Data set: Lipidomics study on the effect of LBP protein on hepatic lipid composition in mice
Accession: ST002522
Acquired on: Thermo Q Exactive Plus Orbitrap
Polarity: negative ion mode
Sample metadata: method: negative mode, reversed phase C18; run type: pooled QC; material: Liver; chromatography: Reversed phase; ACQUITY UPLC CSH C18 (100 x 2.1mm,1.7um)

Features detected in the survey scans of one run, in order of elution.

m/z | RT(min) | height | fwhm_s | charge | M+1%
536.884 | 4.37 | 8.8e4 | 23 | - | -
882.551 | 4.37 | 8.3e4 | 33 | 1 | 59
524.278 | 4.39 | 1.2e6 | 13 | 1 | 36
208.064 | 4.39 | 9.5e5 | 13 | 1 | 7
478.294 | 4.39 | 9.3e5 | 11 | 1 | 22
500.278 | 4.39 | 8.0e5 | 13 | 1 | 29
457.298 | 4.39 | 8.0e5 | 13 | 1 | 32
299.919 | 4.39 | 6.0e5 | 23 | 1 | 11
403.306 | 4.39 | 5.8e5 | 11 | 1 | 27
639.558 | 4.39 | 4.9e5 | 9 | 1 | 46
509.328 | 4.39 | 4.1e5 | 11 | 1 | 31
327.254 | 4.39 | 4.0e5 | 11 | 1 | 21
473.269 | 4.39 | 3.7e5 | 11 | 1 | 29
476.278 | 4.39 | 3.6e5 | 11 | 1 | 36
491.320 | 4.39 | 3.5e5 | 9 | 1 | 29
249.978 | 4.39 | 3.5e5 | 26 | - | -
794.499 | 4.39 | 3.2e5 | 12 | 1 | 46
813.471 | 4.39 | 3.1e5 | 11 | 1 | 52
339.200 | 4.39 | 3.0e5 | 23 | 1 | 23
384.935 | 4.39 | 2.9e5 | 28 | - | -
311.169 | 4.39 | 2.9e5 | 15 | 1 | 20
514.284 | 4.39 | 2.6e5 | 24 | 1 | 35
859.571 | 4.39 | 2.4e5 | 11 | 1 | 46
377.273 | 4.39 | 2.4e5 | 28 | - | -
459.129 | 4.39 | 2.3e5 | 18 | - | -
394.891 | 4.39 | 2.3e5 | 30 | - | -
233.930 | 4.39 | 2.3e5 | 24 | - | -
456.302 | 4.39 | 1.7e5 | 15 | - | -
827.491 | 4.39 | 1.7e5 | 15 | - | -
649.433 | 4.39 | 1.7e5 | 27 | 1 | 45
651.448 | 4.39 | 1.6e5 | 16 | - | -
727.456 | 4.39 | 1.3e5 | 11 | 1 | 54
402.301 | 4.39 | 1.2e5 | 26 | - | -
391.226 | 4.39 | 1.2e5 | 22 | - | -
353.200 | 4.39 | 1.2e5 | 27 | - | -
778.527 | 4.39 | 1.1e5 | 12 | - | -
627.406 | 4.39 | 1.1e5 | 8 | - | -
236.096 | 4.39 | 1.1e5 | 15 | - | -
468.897 | 4.39 | 1.1e5 | 28 | - | -
464.878 | 4.39 | 1.1e5 | 23 | - | -
1527.106 | 4.39 | 1.0e5 | 12 | 1 | 106
328.904 | 4.39 | 1.0e5 | 27 | - | -
765.439 | 4.39 | 9.0e4 | 7 | 1 | 73
436.283 | 4.39 | 8.9e4 | 11 | - | -
463.273 | 4.39 | 8.7e4 | 9 | - | -
364.874 | 4.39 | 8.4e4 | 23 | - | -
790.587 | 4.42 | 1.1e6 | 15 | - | -
780.522 | 4.42 | 1.0e6 | 12 | 1 | 63
1470.182 | 4.42 | 9.9e5 | 12 | 1 | 67
378.918 | 4.42 | 7.3e5 | 34 | 1 | 8
743.366 | 4.42 | 5.7e5 | 11 | 1 | 49
446.906 | 4.42 | 4.5e5 | 32 | - | -
325.184 | 4.42 | 4.1e5 | 16 | - | -
1469.184 | 4.42 | 3.9e5 | 12 | - | -
848.509 | 4.42 | 3.3e5 | 15 | 1 | 50
372.901 | 4.42 | 1.9e5 | 31 | - | -
1063.655 | 4.42 | 1.8e5 | 9 | 1 | 66
581.370 | 4.42 | 1.8e5 | 13 | 1 | 34
927.560 | 4.42 | 1.8e5 | 12 | 1 | 48
456.129 | 4.42 | 1.8e5 | 16 | - | -
576.864 | 4.42 | 1.6e5 | 31 | - | -
836.509 | 4.42 | 1.5e5 | 13 | - | -
402.885 | 4.42 | 1.5e5 | 24 | - | -
476.341 | 4.42 | 1.3e5 | 8 | - | -
544.268 | 4.42 | 1.3e5 | 9 | - | -
463.324 | 4.42 | 1.3e5 | 15 | - | -
424.177 | 4.42 | 1.3e5 | 13 | - | -
1081.906 | 4.42 | 1.2e5 | 8 | 1 | 89
384.179 | 4.42 | 1.1e5 | 15 | - | -
767.438 | 4.42 | 1.0e5 | 11 | - | -
483.273 | 4.42 | 9.7e4 | 11 | - | -
524.849 | 4.42 | 9.5e4 | 21 | - | -
447.271 | 4.42 | 9.4e4 | 8 | - | -
786.493 | 4.42 | 9.4e4 | 12 | - | -
455.128 | 4.42 | 9.3e4 | 16 | - | -
601.412 | 4.42 | 9.1e4 | 9 | - | -
429.178 | 4.42 | 9.1e4 | 13 | - | -
326.904 | 4.42 | 8.9e4 | 26 | - | -
531.334 | 4.42 | 8.8e4 | 9 | - | -
387.115 | 4.42 | 8.5e4 | 24 | - | -
889.510 | 4.42 | 8.1e4 | 5 | - | -
766.539 | 4.42 | 8.0e4 | 22 | - | -
894.516 | 4.42 | 7.8e4 | 23 | - | -
310.931 | 4.44 | 4.0e5 | 34 | - | -
498.229 | 4.44 | 3.4e5 | 9 | 1 | 32
842.282 | 4.44 | 3.3e5 | 9 | 1 | 49
304.914 | 4.44 | 3.0e5 | 35 | - | -
843.489 | 4.44 | 2.4e5 | 11 | 1 | 58
697.360 | 4.44 | 1.9e5 | 14 | 1 | 54
841.489 | 4.44 | 1.9e5 | 12 | - | -
842.490 | 4.44 | 1.7e5 | 12 | - | -
453.130 | 4.44 | 1.7e5 | 18 | - | -
810.493 | 4.44 | 1.7e5 | 24 | 1 | 50
840.492 | 4.44 | 1.6e5 | 12 | - | -
221.154 | 4.44 | 1.3e5 | 45 | - | -
386.237 | 4.44 | 1.3e5 | 24 | - | -
587.374 | 4.44 | 1.2e5 | 11 | - | -
461.131 | 4.44 | 1.2e5 | 15 | - | -
802.561 | 4.44 | 1.1e5 | 26 | 1 | 45
807.559 | 4.44 | 9.4e4 | 20 | - | -
514.224 | 4.44 | 8.8e4 | 11 | - | -
644.852 | 4.44 | 8.8e4 | 30 | - | -
367.906 | 4.44 | 8.6e4 | 13 | - | -
322.887 | 4.44 | 8.6e4 | 17 | - | -
456.862 | 4.44 | 7.7e4 | 28 | - | -
397.169 | 4.46 | 2.9e5 | 20 | 1 | 33
457.128 | 4.46 | 2.0e5 | 18 | - | -
458.130 | 4.46 | 1.4e5 | 19 | - | -
229.026 | 4.46 | 1.3e5 | 13 | - | -
431.298 | 4.46 | 1.2e5 | 26 | - | -
477.342 | 4.46 | 9.4e4 | 14 | - | -
382.332 | 4.46 | 8.7e4 | 8 | - | -
826.561 | 4.46 | 8.7e4 | 27 | - | -
297.153 | 4.46 | 8.5e4 | 26 | - | -
903.659 | 4.46 | 8.4e4 | 13 | - | -
383.181 | 4.48 | 4.1e5 | 19 | - | -
456.219 | 4.48 | 3.1e5 | 15 | - | -
393.278 | 4.48 | 2.5e5 | 11 | 1 | 25
483.222 | 4.48 | 2.0e5 | 18 | 1 | 30
520.910 | 4.48 | 1.8e5 | 31 | - | -
814.525 | 4.48 | 1.4e5 | 18 | 1 | 64
837.490 | 4.48 | 1.1e5 | 9 | - | -
574.415 | 4.48 | 1.1e5 | 12 | - | -
398.887 | 4.48 | 8.0e4 | 30 | - | -
455.232 | 4.48 | 7.9e4 | 14 | - | -
526.849 | 4.48 | 7.9e4 | 39 | - | -
211.097 | 4.48 | 7.4e4 | 55 | - | -
283.264 | 4.50 | 2.2e5 | 5 | - | -
545.350 | 4.53 | 4.2e5 | 34 | 1 | 32
454.322 | 4.53 | 2.4e5 | 23 | - | -
441.303 | 4.53 | 1.3e5 | 30 | - | -
544.354 | 4.53 | 1.3e5 | 34 | - | -
416.143 | 4.53 | 1.2e5 | 22 | - | -
733.337 | 4.53 | 9.9e4 | 8 | 1 | 48
455.318 | 4.55 | 8.9e5 | 23 | 1 | 29
440.224 | 4.55 | 2.6e5 | 20 | 1 | 31
749.612 | 4.55 | 1.9e5 | 10 | 1 | 47
512.245 | 4.55 | 1.9e5 | 16 | 1 | 35
931.595 | 4.55 | 9.2e4 | 12 | 1 | 53
808.574 | 4.57 | 3.3e5 | 12 | 1 | 51
734.504 | 4.57 | 1.9e5 | 14 | 1 | 56
457.206 | 4.57 | 1.5e5 | 12 | 1 | 45
807.576 | 4.57 | 7.7e4 | 10 | - | -
375.274 | 4.60 | 9.1e4 | 12 | - | -
508.357 | 4.62 | 2.0e5 | 25 | 1 | 31
374.270 | 4.66 | 2.4e5 | 12 | - | -
688.438 | 4.69 | 3.7e5 | 12 | 1 | 50
307.264 | 4.69 | 2.7e5 | 14 | 1 | 26
410.177 | 4.69 | 2.3e5 | 23 | - | -
509.330 | 4.69 | 1.8e5 | 10 | 1 | 42
582.415 | 4.69 | 1.3e5 | 12 | 1 | 36
405.195 | 4.69 | 1.2e5 | 14 | 1 | 26
576.431 | 4.69 | 8.8e4 | 10 | 1 | 35
370.278 | 4.71 | 3.1e5 | 18 | 1 | 27
672.443 | 4.71 | 2.6e5 | 10 | 1 | 45
436.192 | 4.71 | 1.4e5 | 12 | - | -
620.412 | 4.71 | 1.4e5 | 12 | 1 | 46
477.325 | 4.71 | 1.2e5 | 10 | 1 | 28
494.197 | 4.71 | 1.1e5 | 10 | 1 | 44
481.335 | 4.71 | 1.1e5 | 14 | 1 | 26
698.458 | 4.71 | 8.8e4 | 7 | 1 | 56
452.187 | 4.73 | 4.9e5 | 12 | 1 | 31
714.454 | 4.73 | 1.6e5 | 10 | 1 | 49
423.185 | 4.73 | 8.6e4 | 12 | - | -
341.269 | 4.76 | 2.2e5 | 12 | 1 | 23
382.332 | 4.78 | 1.4e5 | 11 | 1 | 31
940.482 | 4.80 | 1.2e5 | 12 | 1 | 55
804.507 | 4.83 | 1.2e6 | 12 | 1 | 47
872.494 | 4.83 | 2.6e5 | 11 | 1 | 48
821.496 | 4.83 | 1.2e5 | 11 | 1 | 64
505.333 | 4.83 | 9.7e4 | 11 | - | -
866.477 | 4.83 | 9.5e4 | 11 | 1 | 61
794.475 | 4.83 | 9.3e4 | 8 | 1 | 55
934.465 | 4.83 | 8.3e4 | 12 | 1 | 50
1008.469 | 4.83 | 7.6e4 | 12 | - | -
1002.454 | 4.83 | 7.4e4 | 11 | 1 | 61
492.346 | 4.85 | 6.6e5 | 12 | 1 | 16
789.472 | 4.85 | 9.2e4 | 15 | 1 | 57
435.348 | 4.85 | 8.5e4 | 11 | 1 | 37
459.327 | 4.85 | 8.1e4 | 11 | - | -
858.550 | 4.85 | 8.1e4 | 22 | - | -
400.157 | 4.87 | 2.6e5 | 26 | 1 | 24
424.156 | 4.87 | 1.3e5 | 64 | 1 | 30
400.286 | 4.87 | 1.3e5 | 9 | 1 | 41
830.522 | 4.87 | 1.2e5 | 14 | 1 | 57
493.334 | 4.89 | 4.7e5 | 11 | 1 | 31
423.327 | 4.89 | 3.4e5 | 11 | 1 | 38
518.361 | 4.94 | 7.9e4 | 12 | 1 | 37
430.333 | 4.96 | 4.1e5 | 12 | 1 | 30
655.422 | 4.99 | 3.7e5 | 10 | 1 | 44
1091.578 | 4.99 | 2.4e5 | 11 | 1 | 72
967.572 | 4.99 | 1.7e5 | 10 | 1 | 63
701.427 | 4.99 | 1.2e5 | 10 | 1 | 45
839.487 | 5.01 | 5.1e5 | 15 | 1 | 53
494.362 | 5.01 | 4.3e5 | 13 | 1 | 30
650.423 | 5.06 | 1.4e5 | 11 | 1 | 47
398.176 | 5.06 | 9.7e4 | 13 | - | -
624.407 | 5.06 | 8.1e4 | 11 | 1 | 53
589.390 | 5.08 | 1.3e6 | 10 | 1 | 34
579.361 | 5.08 | 9.1e5 | 11 | 1 | 34
543.384 | 5.08 | 4.0e5 | 8 | 1 | 29
414.172 | 5.08 | 3.7e5 | 11 | 1 | 29
657.377 | 5.08 | 3.7e5 | 11 | 1 | 33
638.423 | 5.08 | 1.1e5 | 8 | 1 | 50
701.373 | 5.08 | 7.8e4 | 11 | 1 | 40
367.179 | 5.08 | 7.5e4 | 11 | - | -
277.123 | 5.10 | 1.4e5 | 13 | - | -
465.341 | 5.13 | 8.7e5 | 15 | 1 | 29
606.381 | 5.13 | 5.2e5 | 14 | 1 | 33
556.380 | 5.13 | 1.1e5 | 11 | 1 | 39
788.551 | 5.13 | 9.0e4 | 10 | 1 | 53
459.327 | 5.15 | 7.7e5 | 9 | 1 | 34
729.383 | 5.15 | 6.4e5 | 10 | 1 | 47
615.406 | 5.15 | 4.5e5 | 10 | 1 | 39
715.367 | 5.15 | 4.1e5 | 9 | 1 | 45
923.506 | 5.15 | 3.6e5 | 99 | 1 | 53
605.377 | 5.15 | 3.4e5 | 10 | - | -
601.390 | 5.15 | 3.1e5 | 9 | 1 | 34
591.361 | 5.15 | 2.3e5 | 10 | 1 | 43
683.393 | 5.15 | 1.7e5 | 10 | 1 | 38
632.396 | 5.15 | 1.6e5 | 9 | 1 | 31
667.440 | 5.15 | 1.5e5 | 10 | 1 | 53
764.541 | 5.15 | 1.5e5 | 10 | - | -
555.384 | 5.15 | 1.3e5 | 9 | - | -
569.400 | 5.15 | 1.1e5 | 10 | 1 | 38
669.377 | 5.17 | 1.1e5 | 9 | 1 | 33
618.379 | 5.22 | 1.4e5 | 13 | 1 | 53
676.438 | 5.22 | 7.3e4 | 10 | 1 | 41
395.189 | 5.24 | 8.2e5 | 10 | 1 | 27
741.383 | 5.24 | 3.5e5 | 10 | 1 | 53
440.187 | 5.24 | 2.4e5 | 11 | 1 | 31
627.406 | 5.24 | 2.3e5 | 10 | 1 | 39
617.377 | 5.24 | 1.9e5 | 9 | - | -
695.393 | 5.24 | 9.0e4 | 10 | 1 | 41
581.400 | 5.24 | 8.3e4 | 9 | 1 | 37
644.395 | 5.24 | 8.0e4 | 9 | 1 | 42
433.205 | 5.29 | 2.2e5 | 10 | 1 | 30
490.357 | 5.29 | 1.5e5 | 9 | - | -
1124.376 | 5.29 | 9.7e4 | 59 | - | -
495.351 | 5.29 | 9.6e4 | 10 | 1 | 31
396.348 | 5.34 | 1.6e5 | 10 | 1 | 22
815.488 | 5.36 | 6.9e5 | 20 | 1 | 46
803.531 | 5.43 | 9.4e4 | 11 | 1 | 54
741.472 | 5.43 | 8.5e4 | 11 | 1 | 51
755.398 | 5.43 | 8.1e4 | 9 | 1 | 62
1122.378 | 5.43 | 7.8e4 | 45 | - | -
827.488 | 5.48 | 9.8e4 | 13 | 1 | 59
459.221 | 5.50 | 3.0e5 | 10 | 1 | 31
882.551 | 5.50 | 2.8e5 | 36 | 1 | 57
588.431 | 5.50 | 2.2e5 | 11 | 1 | 35
546.420 | 5.50 | 1.1e5 | 10 | 1 | 34
504.218 | 5.50 | 1.0e5 | 8 | 1 | 40
479.224 | 5.53 | 3.7e5 | 11 | 1 | 34
767.398 | 5.53 | 8.4e4 | 7 | - | -
489.253 | 5.55 | 1.4e6 | 8 | 1 | 37
750.535 | 5.55 | 9.5e5 | 8 | 1 | 52
624.425 | 5.55 | 3.8e5 | 10 | 1 | 40
588.171 | 5.55 | 3.1e5 | 12 | 1 | 38
729.178 | 5.55 | 2.4e5 | 7 | 1 | 66
578.142 | 5.55 | 1.6e5 | 8 | 1 | 49
427.321 | 5.55 | 1.6e5 | 8 | 1 | 28
359.153 | 5.55 | 1.2e5 | 11 | - | -
427.215 | 5.55 | 1.1e5 | 10 | - | -
650.440 | 5.55 | 1.0e5 | 11 | - | -
965.428 | 5.55 | 8.4e4 | 7 | - | -
995.462 | 5.55 | 7.8e4 | 10 | 1 | 68
933.491 | 5.57 | 7.2e5 | 11 | 1 | 55
834.551 | 5.57 | 5.9e5 | 17 | 1 | 48
459.327 | 5.57 | 4.4e5 | 14 | 1 | 39
1001.478 | 5.57 | 2.4e5 | 11 | 1 | 62
216.376 | 5.57 | 2.4e5 | 10 | 2 | 16
717.383 | 5.57 | 1.5e5 | 7 | 1 | 48
216.627 | 5.57 | 1.2e5 | 10 | - | -
1069.466 | 5.57 | 1.2e5 | 11 | 1 | 85
216.382 | 5.57 | 9.7e4 | 10 | - | -
923.461 | 5.57 | 8.7e4 | 10 | 1 | 45
1063.449 | 5.57 | 7.4e4 | 11 | 1 | 53
818.556 | 5.59 | 4.8e5 | 8 | - | -
987.621 | 5.59 | 1.1e5 | 8 | 1 | 66
1137.452 | 5.59 | 8.8e4 | 11 | 1 | 53
603.405 | 5.59 | 8.0e4 | 11 | - | -
505.332 | 5.62 | 6.1e5 | 8 | 1 | 35
327.290 | 5.62 | 1.2e5 | 14 | 1 | 28
985.606 | 5.62 | 7.9e4 | 7 | 1 | 61
590.447 | 5.64 | 6.5e5 | 10 | 1 | 32
743.399 | 5.64 | 1.3e5 | 8 | 1 | 48
619.311 | 5.64 | 8.5e4 | 12 | 1 | 41
896.305 | 5.64 | 8.0e4 | 11 | 1 | 54
884.563 | 5.66 | 8.0e4 | 36 | 1 | 42
817.544 | 5.69 | 7.8e4 | 15 | - | -
860.565 | 5.71 | 1.6e5 | 17 | 1 | 50
842.555 | 5.73 | 3.2e5 | 7 | - | -
593.406 | 5.73 | 1.7e5 | 8 | 1 | 43
583.378 | 5.73 | 8.2e4 | 8 | 1 | 39
840.539 | 5.73 | 7.4e4 | 15 | 1 | 50
379.158 | 5.76 | 7.2e5 | 7 | 1 | 24
858.551 | 5.76 | 3.0e5 | 11 | 1 | 56
382.177 | 5.76 | 2.8e5 | 7 | - | -
403.158 | 5.76 | 2.4e5 | 6 | - | -
427.158 | 5.76 | 2.0e5 | 8 | 1 | 31
743.511 | 5.76 | 1.4e5 | 11 | 1 | 45
436.253 | 5.76 | 1.3e5 | 6 | - | -
776.488 | 5.76 | 1.2e5 | 12 | - | -
536.389 | 5.78 | 1.3e5 | 17 | 1 | 44
682.419 | 5.78 | 9.2e4 | 10 | - | -
662.423 | 5.78 | 8.1e4 | 11 | - | -
399.184 | 5.80 | 6.0e5 | 11 | 1 | 33
818.556 | 5.80 | 5.1e5 | 8 | 1 | 55
641.420 | 5.80 | 1.8e5 | 11 | 1 | 43
733.484 | 5.80 | 1.5e5 | 8 | 1 | 39
867.559 | 5.80 | 1.5e5 | 10 | - | -
655.398 | 5.80 | 1.3e5 | 10 | 1 | 49
593.377 | 5.80 | 9.8e4 | 8 | - | -
215.032 | 5.80 | 8.8e4 | 18 | - | -
476.278 | 5.80 | 8.6e4 | 23 | - | -
794.498 | 5.83 | 9.2e5 | 14 | 1 | 39
381.195 | 5.83 | 8.9e5 | 10 | 1 | 22
210.376 | 5.83 | 4.1e5 | 7 | - | -
378.918 | 5.83 | 3.5e5 | 12 | - | -
665.428 | 5.83 | 2.9e5 | 10 | - | -
412.192 | 5.83 | 2.8e5 | 10 | 1 | 26
460.145 | 5.83 | 2.7e5 | 10 | - | -
736.520 | 5.83 | 2.4e5 | 11 | - | -
977.479 | 5.83 | 2.3e5 | 8 | 1 | 48
210.627 | 5.83 | 2.2e5 | 7 | - | -
465.340 | 5.83 | 2.1e5 | 8 | 1 | 30
491.358 | 5.83 | 2.0e5 | 15 | 1 | 43
746.498 | 5.83 | 1.8e5 | 14 | 1 | 36
210.382 | 5.83 | 1.7e5 | 7 | - | -
786.509 | 5.83 | 1.7e5 | 8 | 1 | 45
925.519 | 5.83 | 1.6e5 | 61 | 1 | 39
603.406 | 5.83 | 1.3e5 | 8 | - | -
673.394 | 5.83 | 1.3e5 | 8 | 1 | 45
1045.466 | 5.83 | 1.2e5 | 7 | 1 | 57
648.446 | 5.83 | 1.2e5 | 10 | - | -
815.487 | 5.83 | 1.2e5 | 10 | - | -
221.154 | 5.83 | 1.2e5 | 22 | - | -
582.881 | 5.83 | 1.0e5 | 14 | - | -
525.282 | 5.83 | 1.0e5 | 12 | - | -
289.068 | 5.83 | 9.9e4 | 18 | - | -
210.633 | 5.83 | 9.8e4 | 6 | - | -
394.891 | 5.83 | 9.3e4 | 15 | - | -
709.490 | 5.83 | 9.0e4 | 4 | - | -
854.514 | 5.83 | 8.5e4 | 10 | - | -
829.503 | 5.83 | 8.2e4 | 10 | - | -
853.503 | 5.83 | 8.2e4 | 8 | - | -
653.463 | 5.83 | 8.0e4 | 7 | - | -
482.355 | 5.83 | 7.9e4 | 8 | - | -
351.252 | 5.83 | 7.6e4 | 8 | - | -
428.188 | 5.85 | 1.2e6 | 12 | 1 | 29
402.163 | 5.85 | 1.1e6 | 10 | 1 | 30
650.459 | 5.85 | 1.1e6 | 8 | 1 | 44
909.490 | 5.85 | 5.5e5 | 8 | 1 | 58
778.504 | 5.85 | 5.5e5 | 17 | - | -
208.064 | 5.85 | 5.3e5 | 8 | - | -
634.433 | 5.85 | 5.2e5 | 7 | 1 | 51
232.931 | 5.85 | 4.9e5 | 8 | 1 | 15
461.145 | 5.85 | 4.9e5 | 11 | 1 | 19
474.362 | 5.85 | 4.5e5 | 7 | 1 | 29
917.541 | 5.85 | 4.1e5 | 8 | 1 | 44
243.062 | 5.85 | 4.0e5 | 16 | - | -
455.146 | 5.85 | 3.7e5 | 10 | - | -
459.144 | 5.85 | 3.7e5 | 10 | - | -
316.948 | 5.85 | 3.5e5 | 12 | - | -
390.870 | 5.85 | 3.2e5 | 8 | - | -
248.961 | 5.85 | 3.2e5 | 12 | - | -
206.972 | 5.85 | 2.7e5 | 12 | - | -
465.304 | 5.85 | 2.5e5 | 8 | - | -
452.923 | 5.85 | 2.4e5 | 12 | - | -
375.272 | 5.85 | 2.3e5 | 8 | - | -
514.285 | 5.85 | 2.2e5 | 8 | 1 | 32
639.539 | 5.85 | 2.0e5 | 5 | - | -
538.185 | 5.85 | 2.0e5 | 8 | - | -
401.271 | 5.85 | 2.0e5 | 8 | - | -
457.144 | 5.85 | 2.0e5 | 10 | - | -
514.893 | 5.85 | 2.0e5 | 14 | - | -
311.169 | 5.85 | 1.8e5 | 10 | - | -
339.200 | 5.85 | 1.8e5 | 11 | - | -
309.174 | 5.85 | 1.8e5 | 10 | - | -
325.184 | 5.85 | 1.8e5 | 12 | - | -
236.105 | 5.85 | 1.6e5 | 26 | - | -
377.273 | 5.85 | 1.6e5 | 11 | - | -
233.930 | 5.85 | 1.5e5 | 8 | - | -
520.910 | 5.85 | 1.4e5 | 11 | - | -
362.941 | 5.85 | 1.4e5 | 9 | - | -
451.177 | 5.85 | 1.3e5 | 11 | - | -
814.525 | 5.85 | 1.3e5 | 8 | 1 | 48
616.462 | 5.85 | 1.2e5 | 8 | - | -
256.955 | 5.85 | 1.1e5 | 14 | - | -
311.202 | 5.85 | 1.1e5 | 18 | - | -
508.876 | 5.85 | 1.1e5 | 10 | - | -
477.341 | 5.85 | 9.8e4 | 10 | - | -
545.137 | 5.85 | 9.6e4 | 8 | - | -
386.237 | 5.85 | 9.4e4 | 12 | - | -
400.169 | 5.85 | 9.0e4 | 5 | - | -
588.898 | 5.85 | 8.8e4 | 10 | - | -
353.200 | 5.85 | 8.6e4 | 10 | - | -
338.197 | 5.85 | 7.5e4 | 16 | - | -
362.875 | 5.87 | 4.7e5 | 8 | 1 | 24
842.550 | 5.87 | 4.3e5 | 8 | 1 | 43
